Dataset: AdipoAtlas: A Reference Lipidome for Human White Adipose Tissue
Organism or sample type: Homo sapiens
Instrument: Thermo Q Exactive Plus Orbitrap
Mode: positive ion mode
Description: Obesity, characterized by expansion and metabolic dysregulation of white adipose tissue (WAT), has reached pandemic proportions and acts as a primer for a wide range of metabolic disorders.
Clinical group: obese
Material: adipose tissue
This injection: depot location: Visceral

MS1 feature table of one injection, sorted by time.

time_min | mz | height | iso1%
0.76 | 172.133 | 8.1e5 | -
0.76 | 200.165 | 7.4e5 | -
0.76 | 268.212 | 6.9e5 | -
0.77 | 196.170 | 1.4e6 | -
0.77 | 510.437 | 8.6e5 | -
0.77 | 210.087 | 8.0e5 | -
0.77 | 334.479 | 7.0e5 | -
0.77 | 294.279 | 6.7e5 | -
0.77 | 236.072 | 5.5e5 | -
0.78 | 310.274 | 2.6e6 | -
0.78 | 395.363 | 1.8e6 | -
0.78 | 273.167 | 1.8e6 | -
0.78 | 384.082 | 1.7e6 | -
0.78 | 324.290 | 1.7e6 | -
0.78 | 215.126 | 1.6e6 | -
0.78 | 317.157 | 1.5e6 | -
0.78 | 351.243 | 1.3e6 | 62
0.78 | 171.149 | 1.3e6 | -
0.78 | 223.154 | 1.1e6 | -
0.78 | 473.345 | 9.5e5 | -
0.78 | 526.863 | 9.0e5 | -
0.78 | 210.142 | 6.3e5 | -
0.78 | 184.170 | 6.0e5 | -
0.78 | 215.184 | 5.6e5 | -
0.78 | 186.113 | 5.4e5 | -
0.79 | 532.385 | 2.4e6 | -
0.79 | 226.165 | 2.2e6 | -
0.79 | 384.772 | 2.2e6 | 55
0.79 | 193.097 | 2.0e6 | -
0.79 | 295.175 | 1.4e6 | -
0.79 | 216.113 | 1.4e6 | -
0.79 | 437.374 | 1.3e6 | -
0.79 | 205.039 | 1.2e6 | -
0.79 | 195.088 | 1.1e6 | -
0.79 | 582.458 | 9.6e5 | -
0.79 | 445.636 | 9.3e5 | 78
0.79 | 256.851 | 8.8e5 | -
0.79 | 568.479 | 8.6e5 | -
0.79 | 487.361 | 8.2e5 | -
0.79 | 316.285 | 7.7e5 | -
0.79 | 355.213 | 7.5e5 | -
0.79 | 256.015 | 7.3e5 | -
0.79 | 328.285 | 6.6e5 | -
0.79 | 248.184 | 5.4e5 | -
0.79 | 340.285 | 5.1e5 | -
0.79 | 326.306 | 4.7e5 | -
0.80 | 361.183 | 5.6e5 | -
0.80 | 810.682 | 5.3e5 | -
0.81 | 249.065 | 1.9e6 | -
0.81 | 231.120 | 1.2e6 | -
0.81 | 190.107 | 6.6e5 | -
0.81 | 258.012 | 5.4e5 | -
0.81 | 898.787 | 5.4e5 | -
0.82 | 540.447 | 2.3e6 | 32
0.82 | 191.023 | 1.8e6 | -
0.82 | 554.463 | 1.0e6 | -
0.82 | 342.212 | 1.0e6 | -
0.82 | 548.284 | 9.3e5 | -
0.82 | 626.484 | 9.1e5 | -
0.82 | 784.666 | 6.8e5 | -
0.82 | 655.446 | 6.4e5 | -
0.82 | 504.441 | 6.4e5 | -
0.82 | 818.723 | 6.1e5 | -
0.82 | 198.149 | 5.5e5 | -
0.82 | 598.453 | 2.5e6 | 38
0.82 | 380.210 | 2.5e6 | -
0.82 | 698.469 | 1.9e6 | -
0.82 | 666.492 | 1.2e6 | -
0.82 | 670.510 | 1.0e6 | -
0.82 | 598.489 | 8.5e5 | -
0.82 | 310.235 | 8.3e5 | -
0.82 | 726.499 | 6.8e5 | -
0.82 | 514.359 | 6.6e5 | -
0.82 | 384.296 | 5.6e5 | -
0.82 | 189.081 | 5.2e5 | -
0.82 | 324.217 | 5.1e5 | -
0.82 | 305.248 | 4.6e5 | -
0.83 | 181.072 | 2.6e6 | -
0.83 | 642.479 | 2.0e6 | 42
0.83 | 212.165 | 1.4e6 | -
0.83 | 255.207 | 1.1e6 | -
0.83 | 382.205 | 9.7e5 | -
0.83 | 574.314 | 9.6e5 | -
0.83 | 361.274 | 9.4e5 | -
0.83 | 189.052 | 6.7e5 | -
0.83 | 585.477 | 5.7e5 | -
0.84 | 822.564 | 8.5e5 | -
0.84 | 195.118 | 7.3e5 | -
0.85 | 576.411 | 2.3e6 | 36
0.85 | 253.165 | 1.3e6 | -
0.85 | 196.154 | 9.4e5 | -
0.85 | 203.139 | 4.3e5 | -
0.86 | 556.304 | 2.1e6 | 31
0.86 | 796.549 | 2.0e6 | 46
0.86 | 824.580 | 1.4e6 | 53
0.86 | 204.113 | 1.1e6 | -
0.86 | 841.607 | 8.5e5 | 62
0.86 | 537.260 | 7.7e5 | -
0.86 | 174.082 | 6.9e5 | -
0.86 | 268.227 | 5.5e5 | -
